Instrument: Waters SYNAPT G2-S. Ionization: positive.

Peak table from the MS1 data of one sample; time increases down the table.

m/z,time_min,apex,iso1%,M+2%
497.048,23.15,1.1e3,-,-
346.172,23.15,9.5e2,-,-
1171.311,23.19,1.1e3,51,-
1169.313,23.19,9.5e2,-,-
1131.288,23.19,9.4e2,-,-
801.227,23.23,1.0e3,-,-
1170.314,23.29,1.2e3,-,-
236.059,23.29,1.1e3,-,-
799.229,23.35,1.4e3,-,-
459.464,23.35,1.2e3,24,-
1097.302,23.39,1.4e3,-,-
1130.298,23.40,9.5e2,-,-
1098.296,23.41,1.1e3,63,29
981.255,23.42,2.2e3,-,-
950.256,23.46,1.1e3,78,22
1055.273,23.46,1.7e3,-,-
688.186,23.47,1.2e3,-,-
1097.297,23.56,1.2e3,-,-
1128.289,23.58,1.3e3,-,-
1171.311,23.59,1.1e3,68,-
949.263,23.60,2.8e3,-,-
800.228,23.60,1.0e3,-,-
1054.272,23.66,1.8e3,-,-
1169.313,23.66,9.7e2,105,-
1131.287,23.66,9.1e2,-,-
876.244,23.67,1.2e3,70,23
497.049,23.69,9.4e2,-,-
982.256,23.73,2.1e3,-,-
981.255,23.76,2.3e3,-,-
761.202,23.77,2.4e3,-,-
876.246,23.81,1.5e3,-,-
761.206,23.83,2.0e3,-,-
909.237,23.83,1.4e3,-,-
1022.270,23.83,9.5e2,-,-
1024.285,23.87,1.1e3,-,-
444.047,23.87,9.5e2,-,-
1097.289,23.88,1.1e3,-,-
1098.301,24.10,1.1e3,-,-
284.325,24.10,1.6e3,-,-
876.246,24.13,1.3e3,-,-
